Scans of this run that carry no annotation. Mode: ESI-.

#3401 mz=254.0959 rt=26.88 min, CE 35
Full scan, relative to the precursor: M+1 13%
# LARGE [over 25%]
192.2368, 208.0781, 210.0240, 236.1249
# MEDIUM [5 to 25%]
178.9705, 193.1924, 206.8119, 226.0360
# SMALL [up to 5%]
129.1348, 164.1328, 197.1181

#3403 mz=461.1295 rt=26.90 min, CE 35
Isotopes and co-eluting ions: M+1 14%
# LARGE [over 25%]
417.2122
# MEDIUM [5 to 25%]
285.1442, 443.2651
# SMALL [up to 5%]
161.0432

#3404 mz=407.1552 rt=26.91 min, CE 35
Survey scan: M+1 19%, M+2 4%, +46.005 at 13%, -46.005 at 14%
# LARGE [over 25%]
361.2283
# SMALL [up to 5%]
199.0893, 228.9856, 260.0634, 274.2874, 302.1417, 310.8112, 317.0358, 323.1430, 331.0117, 335.3460, 363.1609, 388.9893

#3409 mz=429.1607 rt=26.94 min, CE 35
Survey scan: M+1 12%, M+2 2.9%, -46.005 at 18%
# LARGE [over 25%]
383.1604

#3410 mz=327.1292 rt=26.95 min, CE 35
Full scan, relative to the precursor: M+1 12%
# LARGE [over 25%]
165.0574, 281.1672
# MEDIUM [5 to 25%]
308.9664
# SMALL [up to 5%]
145.8369, 148.9606, 152.8167, 160.8505, 211.0558, 235.0506, 236.2681, 237.0226, 243.0093, 251.2179, 252.9397, 254.8008, 259.0991, 283.0884, 312.2622

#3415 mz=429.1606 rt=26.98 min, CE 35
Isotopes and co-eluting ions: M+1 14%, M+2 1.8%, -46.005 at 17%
# LARGE [over 25%]
383.2083

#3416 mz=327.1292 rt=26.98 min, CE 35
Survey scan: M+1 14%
# LARGE [over 25%]
165.0517, 281.1576
# MEDIUM [5 to 25%]
235.1772, 309.2124
# SMALL [up to 5%]
161.0035, 210.7963, 229.1747, 239.1685, 240.9119, 243.0969, 250.9442, 253.1843, 255.2540, 259.0753, 265.1613, 279.2853, 283.2643, 290.9784

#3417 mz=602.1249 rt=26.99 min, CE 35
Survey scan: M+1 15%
# LARGE [over 25%]
362.2073, 490.1667
# MEDIUM [5 to 25%]
211.0945, 224.9681, 376.2093
# SMALL [up to 5%]
344.1825, 447.2067, 472.2313, 559.2450, 584.0734

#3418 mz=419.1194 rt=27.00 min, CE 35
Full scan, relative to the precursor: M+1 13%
# LARGE [over 25%]
211.0772, 383.2685
# MEDIUM [5 to 25%]
181.0124, 373.1532
# SMALL [up to 5%]
163.0963, 192.9340, 286.0812, 287.0571, 331.0414, 335.3477, 401.2472

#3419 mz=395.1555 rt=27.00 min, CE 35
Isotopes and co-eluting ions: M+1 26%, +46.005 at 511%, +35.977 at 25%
# LARGE [over 25%]
148.8899, 263.1034
# MEDIUM [5 to 25%]
124.9895, 130.9137, 161.0380, 191.0652, 215.0670, 221.0006, 233.1497, 250.9008, 293.0997, 303.0101, 347.2449, 349.1701, 377.1252
# SMALL [up to 5%]
241.0778, 275.0900, 294.8365

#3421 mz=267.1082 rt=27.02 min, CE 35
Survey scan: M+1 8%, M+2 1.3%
# LARGE [over 25%]
150.9573, 221.1350
# MEDIUM [5 to 25%]
207.1408
# SMALL [up to 5%]
137.9727, 161.0888, 174.8835, 176.0039, 179.1325, 237.3001, 249.1329

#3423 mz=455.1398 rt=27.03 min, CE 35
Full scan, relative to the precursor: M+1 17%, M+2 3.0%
# LARGE [over 25%]
339.1830, 409.1953, 411.2325
# MEDIUM [5 to 25%]
237.2401, 340.2729, 354.9472, 367.3972, 369.6506, 392.2595, 412.0503, 437.1847
# SMALL [up to 5%]
224.9055, 233.1868, 235.0621, 317.1146, 341.3331, 371.3222, 383.3320

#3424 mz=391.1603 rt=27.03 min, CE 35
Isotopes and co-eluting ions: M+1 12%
# LARGE [over 25%]
345.0358, 363.0695, 373.1163
# MEDIUM [5 to 25%]
156.9623, 179.1598, 227.0909, 229.0805, 261.2401, 270.2482, 273.2878, 287.2420, 304.3615, 316.2107, 327.1366, 334.1974, 347.2884, 347.9104, 367.3897

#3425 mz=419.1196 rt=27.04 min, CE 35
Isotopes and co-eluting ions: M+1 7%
# LARGE [over 25%]
211.1330, 373.1386, 383.1975
# MEDIUM [5 to 25%]
181.0636
# SMALL [up to 5%]
148.1175, 162.9172, 195.0955, 237.2596, 332.9861, 335.2598, 401.1768

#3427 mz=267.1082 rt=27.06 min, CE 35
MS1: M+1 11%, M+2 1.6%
# LARGE [over 25%]
150.9823, 221.1011
# SMALL [up to 5%]
116.8440, 137.0743, 137.8630, 149.0210, 166.9766, 174.9816, 177.1080, 185.0877, 186.7864, 207.2005, 223.1427, 239.2536, 248.1033, 248.8611

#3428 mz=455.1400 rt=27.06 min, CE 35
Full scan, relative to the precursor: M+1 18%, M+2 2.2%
# LARGE [over 25%]
339.2183, 411.2903
# MEDIUM [5 to 25%]
322.2356, 341.1473, 409.1842
# SMALL [up to 5%]
159.1339, 237.1551, 246.8400, 281.9996, 351.1703, 354.8798, 363.2660, 369.4283, 379.0327, 395.4864, 434.2964, 437.1401

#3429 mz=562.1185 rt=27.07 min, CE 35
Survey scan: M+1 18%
# LARGE [over 25%]
225.0892, 323.0914, 336.1095, 450.2022, 451.1597, 519.1927
# MEDIUM [5 to 25%]
322.2165, 378.2964, 408.0779, 432.1774, 433.2469
# SMALL [up to 5%]
210.9483, 305.1995, 337.1479, 390.1254, 419.2430, 419.9905, 518.4031

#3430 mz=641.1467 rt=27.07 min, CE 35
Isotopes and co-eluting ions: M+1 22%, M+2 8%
# LARGE [over 25%]
362.2133, 376.1623, 472.1844, 490.2687, 598.2991
# MEDIUM [5 to 25%]
211.0713, 224.9768, 344.1246, 430.2328
# SMALL [up to 5%]
401.2209, 418.1776, 447.1606, 458.1906, 460.1872, 462.2852, 595.2072, 622.7795, 624.2000

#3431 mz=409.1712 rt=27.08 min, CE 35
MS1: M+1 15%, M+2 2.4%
# LARGE [over 25%]
351.2343, 369.2161
# MEDIUM [5 to 25%]
365.2596
# SMALL [up to 5%]
179.1273, 207.0772, 278.1323, 364.3103

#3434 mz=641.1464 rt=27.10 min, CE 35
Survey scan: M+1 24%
# LARGE [over 25%]
362.1346, 376.2220, 472.2516, 490.1663, 598.2262
# MEDIUM [5 to 25%]
211.0775, 225.1002, 418.2798, 430.1663, 458.1942
# SMALL [up to 5%]
344.1824, 358.1107, 447.2681, 460.1739, 462.2803, 597.2867, 622.3008, 624.1705

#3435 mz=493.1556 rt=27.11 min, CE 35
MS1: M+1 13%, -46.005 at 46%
# LARGE [over 25%]
331.3633, 357.1441, 361.1567, 372.2607, 373.1401, 375.0103, 433.4898, 447.3800, 475.2875
# MEDIUM [5 to 25%]
179.8287, 210.1176, 347.2831, 378.3146, 431.1712, 438.2372, 461.1716, 474.5742, 476.2187

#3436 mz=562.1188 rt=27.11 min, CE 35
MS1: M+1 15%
# LARGE [over 25%]
336.1058, 450.1512, 451.2491, 519.2362
# MEDIUM [5 to 25%]
225.0736, 322.1187, 323.1146, 337.1238, 339.1451, 432.1609, 433.2966
# SMALL [up to 5%]
210.9856, 378.1674, 408.2007, 419.4156, 447.2810, 478.0890, 544.0069

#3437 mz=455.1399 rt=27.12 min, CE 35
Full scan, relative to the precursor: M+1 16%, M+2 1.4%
# LARGE [over 25%]
410.2814, 412.2360
# MEDIUM [5 to 25%]
335.1912, 340.2092, 356.2407, 370.2251, 378.1405, 438.3900
# SMALL [up to 5%]
229.1227, 291.1093, 306.8888, 312.0514, 341.3804, 342.2392, 354.0144, 404.4697, 437.1505, 439.3373

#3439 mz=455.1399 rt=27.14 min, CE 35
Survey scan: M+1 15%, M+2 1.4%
# LARGE [over 25%]
410.2893, 412.1831
# MEDIUM [5 to 25%]
293.1232, 338.3434, 340.2902, 344.1147, 356.1953, 369.9640, 392.7208, 396.0771
# SMALL [up to 5%]
214.9787, 254.1702, 257.8117, 280.0110, 335.1625, 341.2448, 395.1882, 426.0775

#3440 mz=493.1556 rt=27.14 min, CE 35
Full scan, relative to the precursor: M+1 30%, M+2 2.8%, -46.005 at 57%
# LARGE [over 25%]
397.3409, 403.2271, 405.3856, 430.1329, 457.2265, 458.8871, 462.3234, 474.1946, 475.2102
# MEDIUM [5 to 25%]
158.8592, 282.9644, 284.9715, 331.1719, 375.0910, 404.4449, 447.3188, 448.7906, 472.3722

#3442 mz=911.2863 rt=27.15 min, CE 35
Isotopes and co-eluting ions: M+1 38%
# LARGE [over 25%]
411.1835
# MEDIUM [5 to 25%]
369.0425, 446.2715, 455.1202, 568.9832, 640.4877, 735.6469
# SMALL [up to 5%]
409.2496, 412.2258, 513.6019, 514.2695, 559.3392, 703.5533, 720.1987, 795.5537, 893.1871

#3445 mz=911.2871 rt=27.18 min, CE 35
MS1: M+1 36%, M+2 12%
# LARGE [over 25%]
411.2252
# MEDIUM [5 to 25%]
455.1240, 504.4748, 527.5764, 605.7145, 777.1059, 807.5508
# SMALL [up to 5%]
454.4351

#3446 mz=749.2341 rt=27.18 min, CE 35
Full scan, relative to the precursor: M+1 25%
# LARGE [over 25%]
347.0320, 369.4308, 411.0943, 455.1110, 575.0791, 705.1321, 705.8293, 718.7469
# MEDIUM [5 to 25%]
557.4910, 605.0947, 630.8286, 645.1822, 651.5164, 674.1151, 686.5921, 687.2097, 691.8610, 731.4012

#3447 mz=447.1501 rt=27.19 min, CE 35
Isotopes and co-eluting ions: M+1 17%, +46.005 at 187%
# LARGE [over 25%]
293.1127, 429.2599
# MEDIUM [5 to 25%]
353.1903
# SMALL [up to 5%]
191.0502, 233.1636

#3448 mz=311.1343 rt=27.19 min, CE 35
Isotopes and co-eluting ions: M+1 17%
# LARGE [over 25%]
265.1370
# SMALL [up to 5%]
178.8456, 267.2827, 293.1931

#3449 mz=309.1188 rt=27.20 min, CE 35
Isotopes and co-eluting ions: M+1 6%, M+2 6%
# LARGE [over 25%]
179.0010, 224.8741
# MEDIUM [5 to 25%]
119.0092, 129.0744, 142.9294, 145.0706, 161.0526, 237.0176, 263.0919, 265.1325, 291.2061
# SMALL [up to 5%]
88.9033, 100.9211, 113.0176, 181.0385, 191.0693, 217.1358, 234.2339

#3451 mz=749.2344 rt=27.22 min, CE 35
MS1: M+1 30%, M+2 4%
# LARGE [over 25%]
369.1321, 411.2335, 455.0010
# MEDIUM [5 to 25%]
425.3414, 473.2010, 605.5200, 662.3058, 662.9946, 705.3738
# SMALL [up to 5%]
317.2695, 357.3087, 471.1088, 584.2900, 648.4046, 716.8061

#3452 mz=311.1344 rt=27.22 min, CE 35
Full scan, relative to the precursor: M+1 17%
# LARGE [over 25%]
265.1580
# SMALL [up to 5%]
266.9942, 293.1128

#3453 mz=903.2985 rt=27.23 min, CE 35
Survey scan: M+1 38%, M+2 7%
# LARGE [over 25%]
369.4240, 411.3604, 647.4309, 709.2164, 731.2119, 841.7664, 859.1184, 883.6274, 884.6129
# MEDIUM [5 to 25%]
412.2682, 609.1010, 740.5612, 742.5250, 746.6400, 772.3834, 803.0107, 815.8307, 885.8414

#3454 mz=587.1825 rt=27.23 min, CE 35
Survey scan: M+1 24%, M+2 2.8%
# LARGE [over 25%]
474.1144, 475.3261, 569.3254
# MEDIUM [5 to 25%]
180.8776, 262.2145, 320.0615, 347.2198, 359.8043, 369.2103, 417.3661, 469.0766, 491.5062, 519.4280, 527.0294, 539.3367, 542.3792, 544.3652, 551.5418

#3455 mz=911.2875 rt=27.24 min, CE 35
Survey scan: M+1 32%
# LARGE [over 25%]
411.2388, 412.1047
# MEDIUM [5 to 25%]
351.1398, 445.8897, 455.2880, 572.2078, 615.7151, 781.2473, 783.1287, 867.7302, 868.4190, 877.3447, 878.5828, 893.3753, 894.2706
# SMALL [up to 5%]
370.3752, 456.4154, 865.7513

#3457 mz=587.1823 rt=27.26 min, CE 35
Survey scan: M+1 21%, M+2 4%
# LARGE [over 25%]
411.2989, 474.1478, 475.1682, 569.2856
# MEDIUM [5 to 25%]
194.0076, 207.1881, 249.1027, 347.3017, 357.0134, 393.7230, 451.2280, 455.2580, 456.4180, 488.9515, 540.8278, 541.5363, 543.3732, 570.1732

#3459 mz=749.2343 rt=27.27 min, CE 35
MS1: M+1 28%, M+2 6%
# LARGE [over 25%]
306.1570, 411.0782, 412.3742, 508.2209, 619.0424, 689.4514, 706.2983, 732.4360
# MEDIUM [5 to 25%]
265.2145, 274.2498, 302.0866, 364.1663, 444.2994, 557.9273, 615.5601, 635.2407, 654.3604, 709.7375

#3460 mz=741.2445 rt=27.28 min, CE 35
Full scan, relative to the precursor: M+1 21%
# LARGE [over 25%]
447.2231
# MEDIUM [5 to 25%]
293.0500, 429.3638, 538.8901, 551.0761, 655.6734, 678.9885, 697.2962, 723.4922
# SMALL [up to 5%]
454.9268, 493.3589, 529.8466, 575.2721, 608.6450, 641.3728, 663.0944, 698.1862, 706.5253

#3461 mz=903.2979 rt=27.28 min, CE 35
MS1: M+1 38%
# LARGE [over 25%]
411.3702, 795.6788
# MEDIUM [5 to 25%]
430.1502, 522.3726, 583.4199, 772.5807, 798.4955, 803.5707, 878.7485, 888.0076
# SMALL [up to 5%]
454.6812, 785.0100, 859.4080

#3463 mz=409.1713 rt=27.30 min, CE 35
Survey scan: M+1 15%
# LARGE [over 25%]
179.0201, 363.1249
# MEDIUM [5 to 25%]
142.9957, 160.8757, 323.2219, 365.1479, 391.2062
# SMALL [up to 5%]
118.9106, 124.9824, 130.8265, 149.8210, 152.9606, 155.0730, 164.8737, 195.2031, 331.3033, 361.3062

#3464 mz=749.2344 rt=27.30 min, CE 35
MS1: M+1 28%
# LARGE [over 25%]
328.3109, 369.2770, 455.1920, 505.5991, 574.1425, 628.4016, 666.3153, 680.1477, 698.7070
# MEDIUM [5 to 25%]
381.1252, 455.9201, 461.2185, 496.0549, 569.0552, 593.1141, 621.1422, 706.2258, 732.3605

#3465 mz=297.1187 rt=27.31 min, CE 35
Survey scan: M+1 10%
# LARGE [over 25%]
251.1689
# MEDIUM [5 to 25%]
178.9677, 252.9495, 279.0605, 281.0626
# SMALL [up to 5%]
118.9372, 161.0290, 203.2164, 204.8056, 210.9581, 213.2603, 218.9385, 222.8988, 235.0075, 263.7702, 265.1786, 267.0648, 282.0591

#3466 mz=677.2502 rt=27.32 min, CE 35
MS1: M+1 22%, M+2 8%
# LARGE [over 25%]
383.3955, 605.1545, 643.2162, 659.2142
# MEDIUM [5 to 25%]
248.7520, 279.2180, 335.3820, 423.0005, 515.4156, 548.1485, 561.4789, 585.0821, 625.4518, 635.2416, 641.5430, 644.2429, 645.3046, 647.2624

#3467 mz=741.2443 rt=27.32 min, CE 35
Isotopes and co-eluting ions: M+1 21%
# LARGE [over 25%]
447.2116
# MEDIUM [5 to 25%]
292.8975, 429.3225, 655.3176, 723.3437
# SMALL [up to 5%]
284.9733, 410.6932, 569.1979, 626.0574, 664.3676, 679.2351, 680.1211, 697.2015, 707.4595, 711.4379, 722.3218, 723.9872, 731.5988

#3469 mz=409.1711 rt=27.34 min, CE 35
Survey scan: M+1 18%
# LARGE [over 25%]
179.0047, 363.2965
# MEDIUM [5 to 25%]
142.9691, 160.9513, 323.1070, 362.6701, 365.1425
# SMALL [up to 5%]
130.9653, 137.0010, 148.8739, 153.0085, 154.9073, 195.1007, 206.9848, 229.1368, 345.3310, 361.2734, 391.3540

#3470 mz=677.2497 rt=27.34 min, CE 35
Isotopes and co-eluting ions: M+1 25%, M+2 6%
# LARGE [over 25%]
383.2512, 659.3443
# MEDIUM [5 to 25%]
207.0941, 249.1574, 292.2037, 335.2152, 372.1354, 390.2169, 477.2455, 529.4833, 629.3300, 632.8876, 641.1870, 644.8565
# SMALL [up to 5%]
205.0225, 492.4746, 522.0344, 617.3002

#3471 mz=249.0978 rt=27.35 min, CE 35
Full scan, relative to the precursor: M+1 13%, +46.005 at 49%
# LARGE [over 25%]
160.9777, 205.1463
# MEDIUM [5 to 25%]
166.9675, 182.8579, 201.0071, 202.8249, 217.1665, 220.8708, 231.0687
# SMALL [up to 5%]
119.0684, 125.0382, 146.8709, 149.0360, 219.0270, 229.2781

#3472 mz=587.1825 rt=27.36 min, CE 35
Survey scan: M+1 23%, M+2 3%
# LARGE [over 25%]
227.7776, 294.2959, 315.1800, 350.8936, 362.3918, 370.0486, 379.1260, 395.2777, 426.2117, 456.8690, 459.4771, 469.1724, 470.3871, 476.3773, 498.3284, 544.1165, 554.5134, 570.4930

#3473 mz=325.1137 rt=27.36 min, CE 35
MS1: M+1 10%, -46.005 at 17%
# LARGE [over 25%]
207.1325, 238.1407, 239.0540, 279.1804, 281.0318
# MEDIUM [5 to 25%]
116.9196, 143.0759, 145.0286, 154.9909, 160.9803, 178.9370, 181.1064, 193.1805, 223.1017, 240.8278, 305.1631, 307.1772, 309.0817

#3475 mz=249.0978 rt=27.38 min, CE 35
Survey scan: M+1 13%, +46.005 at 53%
# LARGE [over 25%]
161.0059, 167.0909
# MEDIUM [5 to 25%]
203.2231, 205.0616, 217.0231, 230.9633
# SMALL [up to 5%]
86.9835, 145.9533, 155.0099, 163.0021, 189.2151, 212.8103, 215.1311

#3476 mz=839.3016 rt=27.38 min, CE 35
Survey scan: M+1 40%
# LARGE [over 25%]
346.1666, 349.0612, 411.2485, 449.1355, 477.2764, 496.1379, 522.6666, 538.5665, 567.5934, 663.1596, 745.5993, 795.4232, 807.4096, 816.5457, 819.9294, 821.1872
# MEDIUM [5 to 25%]
609.6810, 735.4804

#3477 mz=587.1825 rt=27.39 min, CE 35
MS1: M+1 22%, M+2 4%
# LARGE [over 25%]
242.7547, 423.1780, 426.0960, 477.3181, 527.6212, 544.1428, 554.3702, 569.3387, 570.2150, 578.3412
# MEDIUM [5 to 25%]
347.2565, 407.7353, 410.9900, 449.4175, 454.1234, 516.0932, 525.4751, 571.2904

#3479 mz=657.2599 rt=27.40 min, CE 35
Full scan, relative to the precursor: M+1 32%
# LARGE [over 25%]
303.0105, 362.3168, 363.1022, 386.4717, 421.2881, 428.0934, 439.3676, 452.4340, 476.6876, 495.2632, 523.1684, 540.2133, 561.0429, 571.3339, 611.0475, 613.1364, 638.0392, 639.4251

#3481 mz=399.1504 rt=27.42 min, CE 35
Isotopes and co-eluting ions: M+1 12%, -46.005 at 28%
# LARGE [over 25%]
353.1937
# MEDIUM [5 to 25%]
237.0954
# SMALL [up to 5%]
175.0541, 218.9434, 381.2426

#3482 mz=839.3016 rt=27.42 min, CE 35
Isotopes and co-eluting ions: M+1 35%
# LARGE [over 25%]
349.3017, 456.2949, 461.9797, 533.4447, 601.2958, 661.5818, 729.8572, 753.1714, 802.5440, 821.2286
# MEDIUM [5 to 25%]
411.3051, 545.1684, 719.8664, 776.2650

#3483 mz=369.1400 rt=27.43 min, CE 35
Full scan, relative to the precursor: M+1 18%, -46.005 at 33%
# LARGE [over 25%]
160.9740, 207.0366
# MEDIUM [5 to 25%]
159.0666, 284.9998
# SMALL [up to 5%]
113.0186, 142.9869, 249.1623, 251.2383, 279.1925, 283.0208, 309.1349, 323.3845, 324.2452, 325.1252, 351.1511

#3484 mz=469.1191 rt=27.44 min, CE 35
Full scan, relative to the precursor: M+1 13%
# LARGE [over 25%]
425.2974
# SMALL [up to 5%]
383.2434, 408.3294, 422.6720, 423.2853, 432.2623, 450.2237, 451.3142

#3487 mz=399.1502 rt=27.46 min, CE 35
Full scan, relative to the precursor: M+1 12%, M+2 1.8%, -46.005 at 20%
# LARGE [over 25%]
353.2113
# SMALL [up to 5%]
237.1349

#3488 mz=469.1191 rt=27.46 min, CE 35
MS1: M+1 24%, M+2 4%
# LARGE [over 25%]
425.1846
# SMALL [up to 5%]
382.8350, 423.0866

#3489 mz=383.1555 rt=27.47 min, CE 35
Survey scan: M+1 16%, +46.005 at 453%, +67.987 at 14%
# LARGE [over 25%]
161.0006, 221.1469
# MEDIUM [5 to 25%]
113.0357, 251.2167, 337.0768
# SMALL [up to 5%]
118.9240, 124.9300, 142.9982, 158.9838, 178.9453, 230.1383, 263.0545, 265.1583, 323.2072, 336.2718, 339.1546, 364.8608

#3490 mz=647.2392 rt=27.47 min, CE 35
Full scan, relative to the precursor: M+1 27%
# LARGE [over 25%]
249.0776, 353.1959, 452.1183, 603.3937, 613.2409, 628.3725
# MEDIUM [5 to 25%]
292.6983, 315.3264, 439.3763, 465.4197, 467.5547, 501.2736, 516.1686, 557.4857, 601.0793, 610.6160, 611.3690, 629.6309

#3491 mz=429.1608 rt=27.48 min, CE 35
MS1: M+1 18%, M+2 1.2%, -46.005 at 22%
# LARGE [over 25%]
178.7988, 294.2961, 383.2675, 384.3201, 386.1730
# MEDIUM [5 to 25%]
204.9794, 233.2366, 268.0470, 272.1590, 292.8762, 306.1454, 341.8372, 343.1642, 344.1521, 353.4273, 358.1725, 389.2262, 412.1562

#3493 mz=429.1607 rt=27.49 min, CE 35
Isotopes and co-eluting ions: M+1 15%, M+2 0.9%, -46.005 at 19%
# LARGE [over 25%]
383.2621
# MEDIUM [5 to 25%]
293.1028, 353.2626
# SMALL [up to 5%]
161.1361, 178.9806, 263.0696, 267.2328, 276.2281, 287.2462, 307.0757, 310.3330, 321.1555, 331.1202, 343.1578, 386.2040, 398.4256, 400.9343, 409.1653

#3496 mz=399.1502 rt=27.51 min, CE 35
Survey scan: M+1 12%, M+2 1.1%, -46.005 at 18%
# LARGE [over 25%]
354.1194
# SMALL [up to 5%]
175.0417, 237.1107, 238.1018, 340.0976, 382.0957

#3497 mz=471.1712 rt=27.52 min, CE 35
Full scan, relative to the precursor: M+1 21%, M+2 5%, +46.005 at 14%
# LARGE [over 25%]
353.2093
# SMALL [up to 5%]
425.2466, 427.2942

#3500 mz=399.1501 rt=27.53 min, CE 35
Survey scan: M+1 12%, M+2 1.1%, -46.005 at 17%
# LARGE [over 25%]
354.2121
# MEDIUM [5 to 25%]
238.0851, 353.1508
# SMALL [up to 5%]
237.1381, 382.3487

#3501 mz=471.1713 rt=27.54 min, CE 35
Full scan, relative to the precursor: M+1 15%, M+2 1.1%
# LARGE [over 25%]
353.2858
# SMALL [up to 5%]
425.3463, 426.3404, 427.3513

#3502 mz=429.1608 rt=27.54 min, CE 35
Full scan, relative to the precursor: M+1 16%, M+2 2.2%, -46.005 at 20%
# LARGE [over 25%]
267.1126, 293.0720, 383.1784, 385.1087
# MEDIUM [5 to 25%]
153.1550, 262.8282, 264.2596, 295.1748, 307.1816, 325.2034, 358.7762, 414.2784
# SMALL [up to 5%]
345.0447

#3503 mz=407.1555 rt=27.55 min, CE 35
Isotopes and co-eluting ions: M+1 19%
# LARGE [over 25%]
361.1798, 377.1954
# MEDIUM [5 to 25%]
249.0189, 253.2643, 277.1128, 289.2433, 291.0250, 293.1418, 347.1921, 349.0122, 359.3154, 363.0873, 364.4371, 376.1676, 377.8094, 389.0897
# SMALL [up to 5%]
233.0400, 388.3988

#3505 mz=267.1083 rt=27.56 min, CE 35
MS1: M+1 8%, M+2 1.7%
# LARGE [over 25%]
221.1396
# MEDIUM [5 to 25%]
207.0399, 249.2270
# SMALL [up to 5%]
151.1386, 179.1320, 196.1222, 205.9175

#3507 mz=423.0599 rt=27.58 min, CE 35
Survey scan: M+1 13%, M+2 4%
# LARGE [over 25%]
198.9631, 214.9458, 261.1103
# MEDIUM [5 to 25%]
180.9969, 242.9391, 343.1484, 375.9575
# SMALL [up to 5%]
119.0084, 134.9172, 163.0345, 259.0775, 319.1977, 358.2087, 377.2493, 379.3033, 404.1871

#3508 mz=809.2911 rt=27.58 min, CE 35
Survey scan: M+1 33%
# LARGE [over 25%]
410.8876, 507.3265, 572.5273, 790.4875, 791.3967
# MEDIUM [5 to 25%]
300.9804, 369.2749, 435.1317, 455.0613, 467.1899, 510.2918, 515.1172, 536.5168, 567.4648, 581.9059, 711.3349, 755.5504, 789.4714

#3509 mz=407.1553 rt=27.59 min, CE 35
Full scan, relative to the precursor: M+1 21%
# LARGE [over 25%]
361.1831, 377.1191
# MEDIUM [5 to 25%]
253.0372, 264.0454, 281.1976, 293.1697, 317.1375, 348.9623
# SMALL [up to 5%]
199.1902, 279.0899, 287.2821, 309.1779, 318.8369, 335.2189, 340.2318, 387.2290, 388.9777, 405.4643

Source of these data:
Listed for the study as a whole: Petroselinum crispum, blank sample
Acquired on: LTQ-FT (Thermo Fisher Scientific)
Run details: cultivar: Paramount; treatment: cultivation shelf grown; tissue: shoot
Study: LC-MS analysis of parsley
